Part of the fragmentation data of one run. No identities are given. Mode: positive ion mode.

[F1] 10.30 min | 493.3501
m/z 109.1001 i 28
m/z 127.1104 i 433
m/z 128.1138 i 35
m/z 327.2528 i 992
m/z 328.2555 i 228
m/z 329.2573 i 37
m/z 349.1799 i 22
m/z 349.2354 i 372
m/z 350.2386 i 77
m/z 493.3499 i 1000

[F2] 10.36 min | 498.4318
m/z 95.0838 i 27
m/z 232.1328 i 102
m/z 498.4312 i 1000

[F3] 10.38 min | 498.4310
m/z 232.1307 i 104
m/z 233.1378 i 51
m/z 496.4456 i 23
m/z 498.4311 i 1000

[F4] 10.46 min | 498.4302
m/z 232.1323 i 132
m/z 233.1391 i 66
m/z 495.4545 i 20
m/z 498.4308 i 1000

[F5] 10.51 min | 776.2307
m/z 184.0721 i 141
m/z 223.0617 i 348
m/z 285.0083 i 212
m/z 299.0608 i 506
m/z 355.0701 i 1000
m/z 356.0691 i 362
m/z 357.0680 i 170
m/z 359.0292 i 384
m/z 371.1008 i 388
m/z 429.0876 i 242

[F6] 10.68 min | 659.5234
m/z 355.2826 i 88
m/z 356.2888 i 34
m/z 377.2657 i 60
m/z 383.3153 i 28
m/z 409.3288 i 53
m/z 431.3132 i 41
m/z 549.4885 i 107
m/z 550.4895 i 57
m/z 571.4687 i 47
m/z 659.5225 i 1000

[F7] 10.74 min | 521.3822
m/z 127.1101 i 281
m/z 137.1305 i 71
m/z 155.1398 i 114
m/z 327.2519 i 282
m/z 328.2536 i 53
m/z 349.2372 i 102
m/z 355.2843 i 547
m/z 356.2921 i 122
m/z 377.2685 i 271
m/z 521.3810 i 1000

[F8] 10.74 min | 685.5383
m/z 282.2768 i 42
m/z 331.2654 i 81
m/z 355.2870 i 36
m/z 381.3017 i 106
m/z 383.3134 i 87
m/z 409.3298 i 79
m/z 575.5029 i 62
m/z 576.5020 i 46
m/z 666.6402 i 65
m/z 685.5375 i 1000

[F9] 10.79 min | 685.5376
m/z 331.2574 i 32
m/z 381.2986 i 73
m/z 383.3132 i 56
m/z 403.2811 i 50
m/z 409.3317 i 30
m/z 575.5034 i 53
m/z 576.4987 i 34
m/z 597.4921 i 29
m/z 683.4266 i 33
m/z 685.5378 i 1000

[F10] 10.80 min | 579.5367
m/z 86.1060 i 52
m/z 95.0852 i 104
m/z 109.1015 i 65
m/z 137.1311 i 50
m/z 213.1355 i 134
m/z 239.2346 i 93
m/z 249.2570 i 51
m/z 267.2686 i 63
m/z 296.2600 i 70
m/z 579.5344 i 1000

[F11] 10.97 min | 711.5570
m/z 306.2791 i 47
m/z 407.3146 i 58
m/z 409.3332 i 89
m/z 549.4833 i 49
m/z 599.5001 i 60
m/z 601.5179 i 56
m/z 645.5383 i 136
m/z 646.5540 i 98
m/z 711.5559 i 1000

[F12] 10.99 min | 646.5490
m/z 645.5463 i 1000
m/z 646.5432 i 350

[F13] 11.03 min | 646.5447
m/z 111.1158 i 71
m/z 646.5497 i 1000

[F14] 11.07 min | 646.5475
m/z 397.3349 i 75
m/z 509.4609 i 82
m/z 510.4595 i 90
m/z 646.5481 i 1000

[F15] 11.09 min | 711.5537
m/z 407.3153 i 41
m/z 409.3304 i 56
m/z 429.2998 i 33
m/z 431.3091 i 28
m/z 433.3292 i 39
m/z 601.5206 i 60
m/z 623.5048 i 43
m/z 645.5411 i 107
m/z 646.5389 i 42
m/z 711.5554 i 1000

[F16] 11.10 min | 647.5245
m/z 509.4543 i 85
m/z 531.4424 i 59
m/z 532.4394 i 60
m/z 645.5443 i 1000
m/z 647.5235 i 725

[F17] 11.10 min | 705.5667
m/z 355.2840 i 94
m/z 407.3162 i 231
m/z 409.3314 i 188
m/z 410.3346 i 66
m/z 411.3458 i 127
m/z 449.3324 i 113
m/z 551.5068 i 134
m/z 573.4921 i 117
m/z 601.5189 i 107
m/z 705.5677 i 1000

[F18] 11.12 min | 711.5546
m/z 407.3184 i 69
m/z 408.3121 i 32
m/z 409.3286 i 79
m/z 431.3170 i 55
m/z 433.3271 i 41
m/z 601.5174 i 74
m/z 624.4968 i 45
m/z 645.5434 i 167
m/z 646.5452 i 74
m/z 711.5536 i 1000

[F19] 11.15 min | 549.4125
m/z 127.1098 i 86
m/z 155.1426 i 210
m/z 355.2847 i 357
m/z 356.2839 i 127
m/z 377.2646 i 160
m/z 383.3205 i 195
m/z 405.2917 i 96
m/z 549.4121 i 1000

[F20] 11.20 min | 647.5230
m/z 355.2878 i 110
m/z 369.2977 i 77
m/z 383.3149 i 97
m/z 384.3165 i 68
m/z 395.3083 i 50
m/z 397.3284 i 59
m/z 453.3980 i 45
m/z 509.4606 i 88
m/z 645.5330 i 297
m/z 647.5251 i 1000

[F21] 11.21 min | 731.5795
m/z 155.0639 i 57
m/z 355.2837 i 42
m/z 381.3004 i 48
m/z 433.3366 i 36
m/z 449.3207 i 82
m/z 450.3221 i 34
m/z 577.5181 i 127
m/z 578.5267 i 75
m/z 599.5093 i 94
m/z 731.5813 i 1000

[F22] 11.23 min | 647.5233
m/z 341.3050 i 31
m/z 355.2878 i 49
m/z 369.3111 i 36
m/z 383.3136 i 48
m/z 391.2746 i 34
m/z 397.3248 i 34
m/z 405.2898 i 58
m/z 537.4913 i 77
m/z 645.5363 i 313
m/z 647.5255 i 1000

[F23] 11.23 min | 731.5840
m/z 155.0667 i 56
m/z 355.2859 i 93
m/z 449.3268 i 127
m/z 475.3402 i 119
m/z 577.5188 i 80
m/z 578.5179 i 55
m/z 599.4997 i 185
m/z 600.5046 i 62
m/z 729.5667 i 63
m/z 731.5823 i 1000

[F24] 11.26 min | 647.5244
m/z 369.3024 i 47
m/z 377.2664 i 38
m/z 383.3127 i 107
m/z 391.2847 i 37
m/z 397.3285 i 66
m/z 405.2982 i 33
m/z 537.4874 i 76
m/z 645.4207 i 38
m/z 645.5417 i 419
m/z 647.5239 i 1000

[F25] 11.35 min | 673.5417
m/z 369.3020 i 80
m/z 391.2933 i 74
m/z 409.3304 i 59
m/z 575.5023 i 198
m/z 576.5012 i 55
m/z 671.5325 i 60
m/z 673.5364 i 1000

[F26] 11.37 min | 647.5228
m/z 369.3012 i 127
m/z 370.3050 i 42
m/z 383.3165 i 79
m/z 391.2830 i 56
m/z 397.3318 i 72
m/z 405.2968 i 38
m/z 537.4896 i 102
m/z 559.4667 i 41
m/z 645.5443 i 392
m/z 647.5236 i 1000

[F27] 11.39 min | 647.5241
m/z 355.2898 i 41
m/z 369.2980 i 50
m/z 383.3190 i 66
m/z 391.2782 i 36
m/z 397.3344 i 29
m/z 405.3029 i 32
m/z 537.4895 i 79
m/z 538.4863 i 37
m/z 645.5443 i 362
m/z 647.5247 i 1000

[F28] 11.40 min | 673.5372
m/z 369.3008 i 113
m/z 391.2811 i 53
m/z 397.3304 i 36
m/z 409.3363 i 61
m/z 431.3083 i 40
m/z 564.5140 i 56
m/z 575.5009 i 82
m/z 576.5098 i 35
m/z 585.4845 i 46
m/z 673.5397 i 1000

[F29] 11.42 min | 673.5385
m/z 341.3059 i 43
m/z 369.2997 i 107
m/z 370.3029 i 41
m/z 391.2815 i 82
m/z 409.3275 i 65
m/z 563.5016 i 106
m/z 564.5097 i 59
m/z 575.5068 i 80
m/z 585.4825 i 47
m/z 673.5411 i 1000

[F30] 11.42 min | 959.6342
m/z 87.0427 i 51
m/z 200.1200 i 57
m/z 591.3809 i 62
m/z 649.4088 i 66
m/z 823.5364 i 79
m/z 957.1544 i 52
m/z 957.6678 i 63
m/z 959.6395 i 1000

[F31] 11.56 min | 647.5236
m/z 369.2990 i 122
m/z 383.3183 i 84
m/z 391.2802 i 43
m/z 397.3296 i 36
m/z 405.3020 i 48
m/z 537.4904 i 79
m/z 538.4863 i 30
m/z 559.4722 i 58
m/z 645.5312 i 26
m/z 647.5219 i 1000

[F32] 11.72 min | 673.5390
m/z 369.2984 i 64
m/z 391.2790 i 45
m/z 395.3122 i 35
m/z 409.3284 i 56
m/z 410.3365 i 28
m/z 417.2995 i 30
m/z 563.5045 i 93
m/z 564.5030 i 32
m/z 585.4835 i 62
m/z 673.5401 i 1000

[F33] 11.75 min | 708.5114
m/z 439.2031 i 125
m/z 495.2685 i 628
m/z 496.2691 i 314
m/z 551.3283 i 991
m/z 552.3324 i 454
m/z 607.3925 i 1000
m/z 608.3957 i 370
m/z 609.3927 i 107
m/z 663.4548 i 882
m/z 664.4588 i 535

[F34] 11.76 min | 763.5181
m/z 59.0622 i 19
m/z 101.0696 i 1000
m/z 102.0720 i 59
m/z 164.0063 i 26
m/z 323.2596 i 19
m/z 457.2322 i 44
m/z 459.2398 i 39
m/z 699.5526 i 75
m/z 760.6115 i 55
m/z 761.6294 i 177

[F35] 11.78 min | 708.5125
m/z 439.2031 i 132
m/z 495.2673 i 827
m/z 496.2671 i 218
m/z 551.3282 i 812
m/z 552.3328 i 314
m/z 607.3909 i 1000
m/z 608.3964 i 464
m/z 609.3967 i 83
m/z 663.4542 i 824
m/z 664.4596 i 405

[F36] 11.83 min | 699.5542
m/z 397.3333 i 38
m/z 409.3315 i 45
m/z 417.3010 i 78
m/z 429.2968 i 33
m/z 576.5132 i 88
m/z 589.5186 i 49
m/z 598.4861 i 86
m/z 599.5157 i 36
m/z 633.5422 i 56
m/z 699.5538 i 1000

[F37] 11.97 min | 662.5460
m/z 369.2929 i 103
m/z 383.3135 i 107
m/z 397.3326 i 126
m/z 433.3318 i 109
m/z 461.3599 i 97
m/z 467.4120 i 84
m/z 495.2699 i 106
m/z 523.4690 i 85
m/z 659.5458 i 76
m/z 662.5406 i 1000

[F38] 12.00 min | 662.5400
m/z 383.3193 i 126
m/z 405.3000 i 95
m/z 411.3441 i 214
m/z 433.3284 i 160
m/z 439.3803 i 295
m/z 461.3651 i 90
m/z 467.4119 i 182
m/z 468.4099 i 88
m/z 659.5471 i 77
m/z 662.5406 i 1000

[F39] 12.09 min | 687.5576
m/z 383.3186 i 63
m/z 405.2914 i 55
m/z 411.3493 i 56
m/z 515.4100 i 88
m/z 521.4557 i 62
m/z 685.4348 i 425
m/z 687.5536 i 1000

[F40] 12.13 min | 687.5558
m/z 383.3167 i 123
m/z 384.3200 i 29
m/z 405.3026 i 38
m/z 437.3678 i 42
m/z 465.3914 i 43
m/z 493.4258 i 58
m/z 494.4318 i 45
m/z 515.4108 i 79
m/z 685.4361 i 207
m/z 687.5546 i 1000

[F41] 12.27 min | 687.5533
m/z 383.3174 i 110
m/z 384.3195 i 45
m/z 405.2980 i 53
m/z 437.3674 i 47
m/z 459.3440 i 47
m/z 549.4867 i 50
m/z 550.4866 i 43
m/z 571.4678 i 39
m/z 685.4327 i 36
m/z 687.5541 i 1000

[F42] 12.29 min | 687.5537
m/z 383.3154 i 114
m/z 384.3207 i 28
m/z 405.2942 i 72
m/z 437.3682 i 57
m/z 459.3408 i 31
m/z 549.4916 i 106
m/z 550.4862 i 32
m/z 571.4699 i 55
m/z 685.4351 i 29
m/z 687.5547 i 1000

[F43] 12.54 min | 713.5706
m/z 409.3295 i 84
m/z 431.3212 i 131
m/z 577.5169 i 72
m/z 603.5380 i 62
m/z 625.5165 i 48
m/z 713.5683 i 1000

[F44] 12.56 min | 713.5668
m/z 265.2508 i 61
m/z 409.3257 i 119
m/z 431.3147 i 113
m/z 603.5367 i 76
m/z 625.5151 i 79
m/z 626.5225 i 54
m/z 711.4290 i 72
m/z 713.5690 i 1000

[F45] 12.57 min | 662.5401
m/z 239.2336 i 121
m/z 377.2543 i 111
m/z 383.3137 i 295
m/z 384.3172 i 102
m/z 405.3003 i 141
m/z 551.4987 i 197
m/z 573.4788 i 130
m/z 662.5409 i 1000

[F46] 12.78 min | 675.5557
m/z 405.2881 i 53
m/z 411.3454 i 62
m/z 433.3314 i 68
m/z 537.4861 i 54
m/z 538.4896 i 52
m/z 559.4683 i 88
m/z 673.5511 i 70
m/z 675.5546 i 1000

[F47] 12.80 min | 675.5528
m/z 383.3234 i 64
m/z 398.3313 i 91
m/z 405.3026 i 62
m/z 411.3539 i 90
m/z 419.3158 i 118
m/z 537.4854 i 72
m/z 559.4707 i 62
m/z 673.4504 i 55
m/z 673.5606 i 85
m/z 675.5561 i 1000

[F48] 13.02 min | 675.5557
m/z 383.3171 i 75
m/z 397.3345 i 52
m/z 411.3411 i 48
m/z 412.3526 i 35
m/z 419.3090 i 34
m/z 425.3602 i 30
m/z 565.5155 i 53
m/z 587.5024 i 33
m/z 673.5406 i 61
m/z 675.5533 i 1000

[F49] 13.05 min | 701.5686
m/z 397.3347 i 106
m/z 409.3289 i 57
m/z 419.3161 i 37
m/z 431.3185 i 45
m/z 563.5104 i 39
m/z 699.5536 i 48
m/z 701.5708 i 1000

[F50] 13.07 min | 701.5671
m/z 99.0799 i 48
m/z 397.3317 i 83
m/z 398.3385 i 36
m/z 419.3147 i 101
m/z 437.3654 i 50
m/z 563.5128 i 41
m/z 699.5632 i 68
m/z 701.5707 i 1000

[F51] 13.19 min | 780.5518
m/z 146.9806 i 866
m/z 184.0720 i 745
m/z 575.5037 i 324
m/z 576.5095 i 157
m/z 597.4862 i 604
m/z 598.4863 i 277
m/z 721.4785 i 616
m/z 722.4816 i 295
m/z 723.4813 i 73
m/z 780.5525 i 1000

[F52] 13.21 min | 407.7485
m/z 86.0947 i 369
m/z 124.9977 i 621
m/z 130.9996 i 326
m/z 163.0136 i 410
m/z 174.9888 i 330
m/z 181.0258 i 413
m/z 184.0731 i 1000
m/z 185.0092 i 380
m/z 189.0030 i 557
m/z 198.9993 i 205

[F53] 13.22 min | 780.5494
m/z 86.0955 i 52
m/z 146.9797 i 656
m/z 184.0719 i 1000
m/z 575.5046 i 192
m/z 576.5106 i 61
m/z 597.4844 i 406
m/z 598.4897 i 167
m/z 721.4790 i 449
m/z 722.4811 i 167
m/z 780.5511 i 591

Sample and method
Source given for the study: food metagenome
Mass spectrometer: maXis
Run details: material: Hard_candy; method: C18 reverse phase UHPLC, ESI positive, Bruker maXis impact HD; extract: ethanol-water (19:1); food category: food_source_plant; setting: solid material, frozen
Data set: GFOP - Food - Beverage - Data set 1
Keywords: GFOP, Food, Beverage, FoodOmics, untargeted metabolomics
